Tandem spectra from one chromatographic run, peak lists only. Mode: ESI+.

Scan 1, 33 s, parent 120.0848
77.0449|4 / 78.9935|4 / 88.0258|7 / 103.0603|16 / 115.0052|3 / 120.0857|100

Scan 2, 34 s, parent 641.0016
197.1077|22 / 244.9471|29 / 246.9250|38 / 297.0963|23 / 302.8930|26 / 333.0061|25 / 335.1887|22 / 347.8427|32 / 401.7771|22 / 425.5187|24 / 440.9754|24 / 448.9416|33 / 452.8907|28 / 542.0067|32 / 548.1148|23 / 570.3002|34 / 582.0177|25 / 583.0193|29 / 601.9943|34 / 602.0272|54 / 604.1260|26 / 640.9991|100

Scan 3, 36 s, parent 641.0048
154.9459|28 / 163.0083|25 / 174.9022|24 / 187.0257|25 / 210.9238|28 / 211.8998|36 / 229.0547|25 / 252.8936|25 / 266.9262|26 / 309.0124|35 / 311.9374|32 / 377.8446|35 / 390.0387|27 / 415.9375|36 / 456.0036|39 / 456.0468|35 / 493.8080|53 / 505.7901|25 / 527.1727|29 / 534.6369|26 / 602.0223|100 / 640.9999|94

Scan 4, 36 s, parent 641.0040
150.9803|10 / 202.9698|12 / 214.9160|14 / 266.0857|12 / 290.9305|10 / 346.8489|9 / 372.0818|10 / 373.9333|10 / 386.1620|9 / 393.9680|13 / 410.4515|11 / 486.4193|11 / 507.8539|9 / 529.9976|10 / 553.8459|11 / 572.0777|10 / 581.9832|11 / 582.0309|9 / 601.9133|9 / 602.0137|26 / 622.0195|14 / 641.0081|100

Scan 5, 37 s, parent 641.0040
209.9825|13 / 248.0239|17 / 252.9066|13 / 292.0007|14 / 315.0613|13 / 332.0482|15 / 345.3719|13 / 351.9874|13 / 399.3301|13 / 453.9882|13 / 460.5419|13 / 519.9348|16 / 532.5205|16 / 551.0273|14 / 579.3797|16 / 601.5649|15 / 601.9731|16 / 602.0237|62 / 603.0238|17 / 611.5334|16 / 638.9860|13 / 640.9996|100

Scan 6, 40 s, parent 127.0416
82.0705|12 / 84.0478|4 / 84.9184|6 / 84.9646|94 / 100.0516|5 / 102.9768|16 / 116.9908|3 / 120.9859|5 / 127.0434|100

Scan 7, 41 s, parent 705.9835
325.0883|4 / 432.2444|4 / 451.7897|5 / 462.8180|3 / 463.2041|4 / 488.7936|3 / 511.2867|5 / 522.0432|4 / 525.3954|3 / 562.0181|4 / 575.5498|3 / 576.2867|4 / 582.0280|5 / 584.7412|4 / 586.0193|4 / 602.0306|10 / 608.8931|3 / 622.0222|11 / 644.0130|100 / 644.2164|4 / 645.0169|13 / 705.9882|28

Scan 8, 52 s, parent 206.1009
115.0586|2 / 117.0733|2 / 118.0675|15 / 130.0711|3 / 132.0856|9 / 143.0509|2 / 143.0772|15 / 144.0861|9 / 145.0838|4 / 146.0631|36 / 147.0681|8 / 159.0917|7 / 160.0766|4 / 165.1162|3 / 166.0243|4 / 170.0641|7 / 179.0020|3 / 188.0453|5 / 188.0730|100 / 189.0753|11

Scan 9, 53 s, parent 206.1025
96.9081|2 / 115.0600|3 / 117.0609|4 / 118.0691|7 / 130.0686|2 / 132.0475|2 / 132.0814|4 / 133.0867|5 / 143.0785|3 / 144.0847|21 / 145.0881|4 / 146.0638|51 / 147.0687|7 / 159.0952|12 / 168.0233|3 / 170.0631|10 / 188.0739|100 / 189.0736|10

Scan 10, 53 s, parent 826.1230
188.0730|28 / 189.0804|14 / 205.0993|19 / 274.9037|7 / 323.0506|8 / 330.9004|12 / 341.9394|8 / 393.9715|7 / 396.9228|8 / 399.0491|10 / 406.0408|7 / 508.0905|7 / 558.1632|8 / 603.0856|7 / 619.0569|10 / 622.0283|100 / 623.0064|10 / 644.0015|10 / 646.1507|7 / 646.9293|9 / 705.9809|10 / 747.0093|9

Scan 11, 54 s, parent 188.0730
81.0779|3 / 84.9659|4 / 114.9912|3 / 118.0696|10 / 119.9447|3 / 119.9795|3 / 128.0465|3 / 128.1105|3 / 128.9479|3 / 132.0831|3 / 141.1067|3 / 142.0723|3 / 143.0789|4 / 144.0474|4 / 144.0864|9 / 146.0638|31 / 147.0105|4 / 147.0641|5 / 166.1121|5 / 170.0618|5 / 181.9540|14 / 188.0717|100

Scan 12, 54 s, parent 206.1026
116.0660|2 / 118.0667|19 / 130.0721|3 / 132.0839|9 / 142.0712|2 / 143.0704|4 / 144.0800|9 / 146.0634|57 / 147.0627|3 / 159.0961|6 / 160.1016|4 / 170.0660|12 / 188.0730|100 / 189.0784|18

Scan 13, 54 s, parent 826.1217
150.0618|8 / 188.0724|19 / 204.9812|11 / 205.0942|29 / 219.0281|7 / 243.9243|7 / 274.9351|8 / 353.9338|9 / 437.1333|7 / 455.9814|7 / 480.2780|8 / 505.0466|8 / 518.0735|7 / 528.8700|8 / 591.0886|8 / 621.9706|14 / 622.0325|100 / 623.0344|21 / 624.1379|11 / 644.0054|9 / 644.0528|8 / 775.9740|7

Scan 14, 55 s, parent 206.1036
115.0568|4 / 118.0696|9 / 132.0853|3 / 142.0677|5 / 143.0759|3 / 144.0846|7 / 146.0633|29 / 159.0949|13 / 160.0819|3 / 170.0628|3 / 188.0737|100 / 189.0751|11 / 190.0826|2

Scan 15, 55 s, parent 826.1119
117.0603|7 / 159.0953|9 / 188.0183|7 / 188.0745|58 / 203.0600|9 / 205.0972|20 / 354.9325|7 / 393.9764|8 / 394.9765|9 / 413.9790|10 / 438.0621|8 / 455.9977|8 / 540.0020|9 / 562.9835|8 / 589.8110|7 / 621.9810|17 / 622.0278|100 / 623.0453|16 / 624.0239|10 / 636.9690|8 / 644.0132|8 / 733.2169|7

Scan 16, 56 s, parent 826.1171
146.0672|4 / 188.0699|20 / 203.0571|4 / 203.1216|5 / 205.0983|22 / 207.1008|4 / 275.3181|5 / 291.9435|4 / 353.9519|4 / 398.1088|4 / 453.5449|4 / 456.0003|5 / 477.9839|4 / 482.1390|5 / 523.0164|4 / 541.9673|5 / 558.0103|5 / 621.2899|5 / 621.9471|5 / 622.0314|100 / 623.0338|13 / 624.0291|6

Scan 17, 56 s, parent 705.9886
83.0311|6 / 201.1227|8 / 205.9606|9 / 248.9133|6 / 256.9254|7 / 332.9460|6 / 338.0613|6 / 393.1378|10 / 405.2089|7 / 415.0798|6 / 426.4903|6 / 482.3387|6 / 501.7194|7 / 520.8502|6 / 531.0094|6 / 577.3951|7 / 602.0140|13 / 622.0189|8 / 644.0107|100 / 644.8618|7 / 645.0095|31 / 705.9788|48

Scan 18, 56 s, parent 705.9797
84.9094|3 / 175.0314|3 / 275.0856|4 / 350.9328|4 / 373.9709|3 / 401.1062|3 / 419.1683|5 / 438.9997|4 / 491.9264|6 / 520.9598|4 / 549.4797|3 / 602.0214|10 / 622.0281|9 / 639.9925|3 / 641.0034|5 / 643.5861|3 / 644.0120|100 / 645.0171|5 / 645.0613|4 / 645.1440|3 / 689.9975|4 / 705.9786|32

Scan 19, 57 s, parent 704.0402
205.9242|3 / 205.9569|3 / 218.0107|4 / 227.0013|4 / 291.0575|4 / 317.9983|4 / 333.0095|4 / 431.0816|3 / 435.1824|4 / 447.8572|4 / 456.9763|4 / 472.7369|4 / 550.4677|4 / 560.5067|4 / 595.0889|5 / 602.0106|5 / 622.0375|5 / 637.5351|4 / 643.6891|3 / 644.0066|100 / 645.0040|21 / 646.0178|6

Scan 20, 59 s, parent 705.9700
171.9988|5 / 261.9506|3 / 290.9305|4 / 309.0016|4 / 310.8610|4 / 338.2075|4 / 354.3932|4 / 390.4345|5 / 405.2556|4 / 437.5005|6 / 476.1429|4 / 502.9094|4 / 510.0386|7 / 519.3666|5 / 541.0105|3 / 602.0170|6 / 619.5019|4 / 643.9498|12 / 644.0101|100 / 644.9530|5 / 645.0125|7 / 646.0203|4

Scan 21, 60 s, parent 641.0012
162.9775|14 / 204.9694|9 / 246.9243|9 / 246.9871|11 / 258.9893|17 / 291.9493|11 / 312.9345|9 / 319.1553|10 / 371.9604|9 / 386.8649|13 / 393.9660|10 / 417.9588|19 / 442.4700|13 / 479.9116|9 / 522.0066|12 / 530.5239|11 / 545.0551|10 / 558.9589|10 / 582.0237|18 / 602.0216|76 / 605.3107|12 / 641.0090|100

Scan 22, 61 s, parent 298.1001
97.0328|4 / 119.0393|6 / 136.0652|100 / 137.0674|24 / 153.1314|6 / 163.0452|7 / 169.1198|6 / 169.9319|8 / 172.0820|6 / 173.0563|8 / 212.9929|8 / 214.9123|4 / 239.2467|6 / 256.1595|7 / 265.2364|5 / 278.9342|5 / 279.0853|4 / 291.0749|5 / 298.0959|11

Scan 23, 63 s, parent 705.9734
125.9942|6 / 168.0087|9 / 274.9341|6 / 317.9543|6 / 328.1479|5 / 350.9478|5 / 371.9641|6 / 386.8930|5 / 446.2819|5 / 527.1622|5 / 538.0066|5 / 602.0251|15 / 611.3605|5 / 621.9604|6 / 622.0222|8 / 641.5193|5 / 643.9445|21 / 644.0133|100 / 645.0128|11 / 672.9369|6 / 684.0125|5 / 705.9824|14

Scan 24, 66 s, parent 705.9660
225.9943|6 / 246.9885|5 / 263.9518|8 / 296.9277|6 / 371.9752|5 / 424.9679|8 / 442.9355|5 / 456.0037|7 / 461.8708|8 / 505.9992|7 / 514.8955|8 / 528.9197|7 / 539.2578|8 / 552.1276|10 / 552.7293|6 / 568.7432|9 / 591.8912|6 / 601.9918|6 / 602.0592|11 / 644.0073|100 / 645.0118|15 / 662.7138|6

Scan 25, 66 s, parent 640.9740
166.9576|24 / 182.0360|30 / 255.0073|26 / 266.1150|25 / 290.0078|67 / 297.9996|43 / 336.2017|30 / 457.8998|25 / 489.5609|30 / 495.9507|25 / 498.7319|29 / 508.8069|31 / 512.0912|33 / 518.0098|41 / 521.9860|37 / 562.0065|29 / 582.0281|26 / 602.0410|100 / 603.0269|29 / 603.4217|32 / 621.9791|28 / 622.0259|31

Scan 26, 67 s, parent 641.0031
290.0090|29 / 291.9469|20 / 296.9342|19 / 378.0369|27 / 405.2188|19 / 406.1010|19 / 410.9810|21 / 411.9794|20 / 415.9754|19 / 482.9353|40 / 489.9772|26 / 538.0120|19 / 562.0001|34 / 563.0112|19 / 578.6256|27 / 578.9940|19 / 579.9365|22 / 582.0179|32 / 601.9819|24 / 602.0254|100 / 609.4791|33 / 632.9919|19

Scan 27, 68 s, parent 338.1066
135.0117|44 / 150.0206|44 / 157.0800|49 / 162.9472|53 / 181.0165|42 / 203.0184|38 / 292.0526|47 / 312.9223|100 / 312.9497|67 / 321.1393|47 / 331.2187|98

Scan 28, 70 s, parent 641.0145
221.0098|30 / 269.9223|30 / 331.9561|23 / 333.2307|32 / 333.9376|28 / 350.0050|29 / 353.9626|35 / 379.0111|25 / 384.7925|29 / 450.8284|29 / 459.8581|27 / 475.7012|30 / 493.9676|33 / 498.0019|26 / 519.0053|26 / 527.2092|26 / 542.0178|26 / 576.9741|25 / 584.3370|24 / 600.8408|34 / 602.0151|100 / 638.9713|47

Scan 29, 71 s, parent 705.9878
270.9825|3 / 336.8935|5 / 347.9992|3 / 377.1248|4 / 435.9826|5 / 450.0640|3 / 502.6682|4 / 539.9975|3 / 540.9979|3 / 582.0085|5 / 602.0264|4 / 603.0331|6 / 622.0041|3 / 642.2414|5 / 643.9218|4 / 644.0132|100 / 644.1094|4 / 645.0138|21 / 646.0070|4 / 647.0267|6 / 664.8762|3 / 705.9879|26

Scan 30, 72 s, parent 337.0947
127.9938|89 / 162.0554|75 / 208.9492|86 / 218.9702|57 / 235.0466|79 / 253.9418|68 / 262.0468|86 / 272.1265|64 / 275.2536|61 / 319.2613|71 / 335.0742|100

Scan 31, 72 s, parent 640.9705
197.8606|24 / 245.9446|25 / 247.9120|19 / 282.9432|19 / 309.9633|21 / 328.9382|50 / 329.2286|23 / 353.9586|18 / 357.2313|18 / 390.6903|31 / 398.9050|20 / 398.9428|25 / 419.1159|35 / 471.0379|23 / 478.0068|31 / 484.5625|20 / 498.2427|32 / 522.8729|19 / 538.4583|22 / 582.0070|43 / 594.0788|21 / 602.0172|100

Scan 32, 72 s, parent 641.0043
229.9226|24 / 247.9349|24 / 285.0368|26 / 310.9468|26 / 350.9448|34 / 354.0298|31 / 360.0171|31 / 414.9682|25 / 455.9550|27 / 455.9870|33 / 477.9746|54 / 480.0972|35 / 482.8695|27 / 538.0150|25 / 549.8005|33 / 601.8958|33 / 602.0312|69 / 602.9773|42 / 617.9653|45 / 619.9672|32 / 622.0439|27 / 641.0123|100

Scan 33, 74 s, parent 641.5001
120.0170|15 / 125.9949|14 / 243.9374|13 / 244.9262|12 / 287.9898|19 / 312.9558|12 / 341.9509|14 / 388.1138|18 / 454.4990|14 / 478.0042|20 / 482.0719|20 / 514.8705|12 / 553.4683|20 / 582.0063|23 / 582.0413|15 / 591.6788|12 / 602.0259|100 / 603.0182|21 / 617.9517|21 / 620.9940|18 / 637.9636|14 / 639.9620|20

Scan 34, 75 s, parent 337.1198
155.9721|26 / 175.0239|33 / 185.0954|44 / 202.8602|32 / 206.9270|46 / 227.0704|32 / 232.8900|31 / 250.9380|31 / 257.9184|28 / 271.0409|35 / 276.9960|28 / 281.0723|25 / 294.9665|25 / 306.9477|36 / 308.6851|28 / 308.8796|28 / 313.1754|32 / 320.1996|38 / 331.2195|100 / 333.1542|32 / 333.2091|39 / 335.0673|36

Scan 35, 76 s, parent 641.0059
183.9581|19 / 197.0277|20 / 210.9163|18 / 229.0530|20 / 262.9134|20 / 400.9302|19 / 412.8103|17 / 420.8437|28 / 421.0792|24 / 455.9488|21 / 471.9342|17 / 473.4788|20 / 510.3363|21 / 515.3916|19 / 543.1674|19 / 562.5877|17 / 577.9467|26 / 582.0162|29 / 587.9226|28 / 602.0287|90 / 624.4343|23 / 641.0024|100

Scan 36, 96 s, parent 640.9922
183.9506|20 / 218.9843|29 / 228.9129|24 / 285.9464|24 / 290.9319|27 / 371.8767|20 / 377.0678|20 / 395.0329|23 / 435.9828|24 / 439.5070|29 / 498.9974|22 / 503.7763|28 / 504.0139|22 / 542.0093|21 / 577.1524|28 / 582.0042|39 / 584.5639|28 / 599.5141|20 / 602.0225|100 / 620.1302|35 / 623.0195|22 / 637.9725|22

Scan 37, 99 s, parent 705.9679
216.9214|5 / 289.9404|5 / 319.2104|4 / 351.9621|5 / 406.0640|7 / 408.8929|6 / 459.4593|5 / 470.0829|5 / 491.4156|5 / 527.1947|8 / 537.9843|5 / 553.9467|5 / 602.0099|6 / 615.5886|6 / 619.9185|5 / 622.4139|7 / 638.9907|6 / 644.0134|100 / 645.0056|9 / 665.1962|5 / 686.0018|5 / 705.9753|30

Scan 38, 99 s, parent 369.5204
82.0792|42 / 93.0745|52 / 105.0356|44 / 145.0195|41 / 149.1366|38 / 175.0177|44 / 179.0169|45 / 191.0161|45 / 230.1992|39 / 254.3221|56 / 254.9395|53 / 282.0269|39 / 283.1118|69 / 296.9086|44 / 301.0627|42 / 315.9959|39 / 337.9872|47 / 343.0569|50 / 345.6924|39 / 349.0124|100 / 350.0114|58 / 354.8037|53

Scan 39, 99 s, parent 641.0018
182.9662|11 / 308.9967|12 / 318.0008|10 / 328.0039|13 / 366.9579|11 / 373.9595|10 / 378.9512|10 / 393.9668|19 / 429.0190|18 / 451.0652|14 / 456.9756|13 / 461.8033|11 / 505.4231|11 / 519.0013|11 / 536.9000|16 / 562.0077|11 / 565.6293|13 / 595.9706|11 / 602.0366|29 / 604.0164|11 / 632.0422|12 / 641.0044|100

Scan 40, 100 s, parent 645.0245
126.0581|14 / 206.9727|14 / 246.9218|14 / 339.2139|13 / 354.8459|12 / 373.1843|12 / 387.8159|17 / 391.1259|16 / 404.9670|19 / 413.3965|15 / 459.9663|16 / 479.9808|15 / 505.4526|13 / 565.8297|12 / 574.8257|12 / 577.0230|12 / 619.7700|13 / 622.0159|12 / 623.0286|17 / 631.0819|20 / 641.5072|51 / 645.0167|100

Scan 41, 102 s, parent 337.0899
105.0364|58 / 143.0006|73 / 173.0923|60 / 197.9183|70 / 214.9935|68 / 223.1427|48 / 247.1476|58 / 249.8116|78 / 250.2949|42 / 264.9990|40 / 292.9269|40 / 298.9131|65 / 298.9944|50 / 309.8340|48 / 309.9319|48 / 319.0124|42 / 319.0443|50 / 327.1599|100 / 331.2172|58 / 335.1530|40 / 335.2257|53

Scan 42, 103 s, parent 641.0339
185.9586|14 / 227.0353|14 / 229.9531|15 / 248.9174|13 / 309.9586|15 / 331.9492|15 / 341.8701|18 / 347.2241|19 / 354.8302|16 / 416.9626|17 / 463.1544|16 / 463.9233|16 / 485.8272|18 / 516.1631|16 / 531.9504|14 / 560.6763|24 / 562.0743|16 / 581.9560|23 / 602.0281|100 / 605.4977|17 / 622.0276|21 / 638.0038|19

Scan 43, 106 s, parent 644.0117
169.0992|1 / 290.9328|1 / 298.9448|1 / 417.9666|1 / 437.9707|1 / 458.3844|1 / 462.0270|1 / 466.9674|1 / 502.3083|1 / 538.9884|2 / 597.9581|2 / 598.4196|1 / 599.9568|1 / 600.9445|1 / 601.4354|1 / 601.7469|2 / 602.0144|5 / 603.0098|1 / 641.0004|10 / 641.5034|4 / 642.0137|1 / 644.0090|100

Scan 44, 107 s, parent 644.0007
138.0621|10 / 183.9368|7 / 226.9029|11 / 228.9151|10 / 374.9522|7 / 404.0596|7 / 461.5541|8 / 480.3180|10 / 502.0044|9 / 536.7609|8 / 538.0128|8 / 566.8896|7 / 577.1151|7 / 578.8511|11 / 582.0075|8 / 601.9772|12 / 602.0212|44 / 602.9495|8 / 629.6146|12 / 641.0055|100 / 641.4985|35 / 641.9991|9

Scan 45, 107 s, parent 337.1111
97.1052|40 / 123.0455|40 / 191.1514|44 / 197.0344|64 / 215.0032|62 / 233.0032|52 / 247.1360|40 / 254.1283|64 / 257.9753|62 / 284.8645|54 / 310.9159|38 / 317.0186|34 / 329.2026|34 / 331.2231|100 / 332.2234|44

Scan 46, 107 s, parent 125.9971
83.9803|8 / 84.0488|5 / 84.9636|100 / 102.9763|27 / 108.0484|6 / 113.0416|6 / 120.9856|7

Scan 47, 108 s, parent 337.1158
120.0936|55 / 146.1010|100 / 146.9930|42 / 149.0979|63 / 162.8954|58 / 182.9561|47 / 218.0055|60 / 219.1578|42 / 234.8902|47 / 252.9884|58 / 277.0364|45 / 279.0733|53 / 295.1574|82 / 309.1730|60 / 313.2049|55 / 315.1177|45 / 315.9721|42 / 320.3742|55 / 328.6835|60 / 331.2115|79 / 335.2031|66

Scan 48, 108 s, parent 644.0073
186.0858|1 / 406.9421|1 / 455.9786|1 / 513.2804|1 / 540.0027|4 / 542.0081|1 / 554.6660|2 / 561.9337|1 / 569.4564|1 / 582.0308|1 / 585.3614|1 / 602.0230|8 / 602.0651|2 / 603.0023|1 / 603.0371|2 / 636.2106|1 / 640.7578|2 / 641.0074|11 / 641.4377|1 / 641.4955|4 / 642.3348|1 / 644.0079|100

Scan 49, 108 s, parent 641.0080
131.9591|15 / 205.0749|11 / 217.1239|16 / 237.0605|12 / 252.0360|11 / 277.0850|14 / 311.9485|17 / 363.8990|13 / 410.0889|13 / 430.9138|14 / 438.7249|16 / 442.1718|14 / 468.4663|12 / 481.9994|11 / 506.7794|12 / 518.0047|23 / 540.0055|20 / 542.0106|16 / 602.0289|85 / 604.1059|11 / 617.9315|13 / 641.0026|100

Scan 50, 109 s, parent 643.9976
120.0860|10 / 121.0009|13 / 200.1276|10 / 237.0112|14 / 371.9769|14 / 421.2163|13 / 435.9842|25 / 446.9656|16 / 472.8702|11 / 477.1639|14 / 512.7327|11 / 542.9595|11 / 543.8597|10 / 582.0219|15 / 602.0358|56 / 602.8174|12 / 603.0564|13 / 622.0413|11 / 640.8994|14 / 641.0015|100 / 641.4897|14 / 642.0153|17

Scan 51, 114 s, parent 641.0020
184.7843|16 / 189.8836|13 / 268.9275|12 / 276.9450|14 / 289.9321|15 / 302.9990|13 / 397.9780|15 / 418.0107|14 / 423.9312|12 / 429.8729|12 / 451.4749|14 / 455.9791|13 / 508.3534|13 / 513.5326|15 / 518.0094|23 / 560.5621|13 / 582.0120|15 / 600.2915|14 / 602.0249|100 / 602.4097|13 / 603.0290|33 / 637.9637|12

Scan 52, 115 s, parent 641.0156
252.9948|53 / 253.0465|65 / 292.9200|53 / 388.3756|55 / 394.8738|61 / 400.2071|84 / 466.4710|94 / 470.7542|57 / 485.3546|47 / 505.7834|51 / 518.4943|47 / 526.4954|69 / 526.9366|86 / 535.4109|49 / 540.0005|100 / 559.5997|61 / 601.9656|96 / 602.0236|76 / 603.0417|59 / 617.9652|51 / 622.0157|65 / 638.3594|67

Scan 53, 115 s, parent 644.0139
206.9760|3 / 246.9165|3 / 247.9365|4 / 269.9398|4 / 270.0046|3 / 338.0090|3 / 339.2170|4 / 387.2434|4 / 431.1472|3 / 441.8622|3 / 508.4940|3 / 523.1624|3 / 523.9047|6 / 582.0328|6 / 601.9755|7 / 602.0231|18 / 603.0293|4 / 604.9207|4 / 637.9734|4 / 640.9972|23 / 641.4987|6 / 644.0093|100

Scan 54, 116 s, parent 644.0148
183.9633|2 / 243.9444|2 / 270.7027|2 / 274.9231|1 / 277.9880|1 / 328.9487|1 / 336.0136|1 / 349.0125|1 / 430.8472|2 / 455.9858|2 / 480.2438|1 / 562.0132|2 / 582.1624|1 / 602.0200|6 / 603.0189|2 / 619.5783|1 / 622.0186|2 / 640.9463|1 / 641.0021|15 / 641.5062|7 / 642.0057|3 / 644.0108|100

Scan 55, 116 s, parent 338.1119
145.1042|32 / 174.9634|41 / 182.9605|44 / 186.9219|32 / 214.9539|32 / 215.0028|47 / 231.0130|36 / 233.1228|39 / 233.8825|44 / 242.0381|31 / 269.9770|68 / 279.0599|29 / 292.9720|32 / 294.9697|54 / 295.1713|31 / 305.0811|59 / 309.1310|41 / 312.0207|32 / 318.8797|44 / 331.1962|46 / 338.1110|100

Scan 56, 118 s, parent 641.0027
183.1188|15 / 228.8951|15 / 279.9755|19 / 317.8883|27 / 317.9923|21 / 331.3207|15 / 355.9575|15 / 360.9825|19 / 400.7666|19 / 438.4576|19 / 453.9835|14 / 455.9839|14 / 476.0593|15 / 484.8677|14 / 490.8810|16 / 538.0010|24 / 538.3553|14 / 542.0096|21 / 555.9334|15 / 602.0225|66 / 633.2768|15 / 641.0026|100

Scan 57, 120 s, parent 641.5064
242.0145|19 / 246.9205|27 / 271.0548|23 / 273.0071|20 / 301.0000|21 / 321.2090|26 / 373.9601|26 / 410.9358|30 / 434.8507|18 / 458.0657|19 / 463.8686|20 / 490.2834|17 / 522.9457|21 / 568.6079|17 / 573.1777|17 / 579.9961|25 / 582.0143|24 / 602.0188|51 / 603.9457|22 / 631.4515|23 / 637.9686|19 / 641.5074|100

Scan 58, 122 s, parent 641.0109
126.0650|12 / 132.9942|12 / 247.9129|15 / 254.9199|15 / 284.0587|13 / 299.1230|12 / 307.6663|13 / 311.6693|12 / 311.9992|14 / 411.8977|12 / 477.9622|13 / 479.9667|12 / 538.0012|16 / 541.9995|12 / 562.0245|14 / 585.9756|23 / 602.0164|29 / 603.0240|15 / 616.0875|17 / 619.0417|13 / 622.0466|13 / 641.0017|100

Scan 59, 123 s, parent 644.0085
186.9607|2 / 296.9852|2 / 331.9602|2 / 335.1611|2 / 339.2224|2 / 361.8146|2 / 363.3513|2 / 416.4923|2 / 417.2079|2 / 434.5099|2 / 456.0136|2 / 458.8997|2 / 492.4637|2 / 513.6223|3 / 602.0151|12 / 619.4308|2 / 640.6939|2 / 641.0132|19 / 641.2366|2 / 641.5070|5 / 641.5916|2 / 644.0118|100

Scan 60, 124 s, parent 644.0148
204.0968|3 / 297.0331|2 / 337.1151|2 / 339.2168|2 / 353.8282|2 / 371.9651|2 / 439.9530|3 / 466.3565|3 / 481.9042|2 / 523.8016|2 / 534.0847|3 / 538.5022|2 / 562.0104|3 / 602.0175|13 / 602.9575|3 / 622.0397|3 / 637.9744|3 / 640.9152|3 / 641.0026|23 / 641.5087|7 / 642.0356|3 / 644.0110|100

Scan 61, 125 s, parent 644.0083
173.9684|5 / 185.9574|3 / 243.1106|3 / 250.2828|3 / 316.8890|4 / 334.0143|3 / 352.0283|3 / 361.9847|3 / 364.2099|3 / 404.4701|4 / 476.0145|3 / 498.0117|3 / 520.0090|4 / 520.9407|3 / 541.0555|3 / 580.2865|3 / 582.0098|5 / 602.0217|17 / 637.9764|4 / 641.0058|19 / 641.4949|4 / 644.0090|100

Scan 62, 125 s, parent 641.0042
160.0435|18 / 171.0758|16 / 185.1292|16 / 195.9201|21 / 274.9365|16 / 330.0117|17 / 339.2166|18 / 354.0163|16 / 376.0167|18 / 416.0532|16 / 452.5276|16 / 460.9082|25 / 500.0134|23 / 501.0327|20 / 511.0708|17 / 562.0192|28 / 582.0172|24 / 599.9822|23 / 602.0202|100 / 603.0117|18 / 624.9713|21 / 641.0076|69

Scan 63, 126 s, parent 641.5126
235.1144|17 / 246.9241|20 / 247.9288|12 / 331.9844|15 / 335.9245|17 / 335.9533|13 / 403.9435|14 / 447.9782|20 / 472.9126|17 / 479.9553|16 / 494.9516|17 / 518.0035|21 / 520.0092|13 / 545.1718|23 / 551.6063|13 / 553.2160|16 / 570.4565|13 / 577.9720|13 / 601.9464|15 / 602.0184|100 / 617.9672|13 / 634.7781|14

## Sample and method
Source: Homo sapiens
MS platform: impact
Preparation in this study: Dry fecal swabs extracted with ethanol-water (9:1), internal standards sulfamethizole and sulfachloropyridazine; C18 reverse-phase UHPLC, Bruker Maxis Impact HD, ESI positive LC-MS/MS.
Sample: extract: ethanol-water (9:1); material: feces; clinical group: healthy; time: day 24; method: C18 reverse phase, ESI positive, Maxis Impact HD
Study: Malawi Legume Study
Keywords: Stool, metabolomics
MassIVE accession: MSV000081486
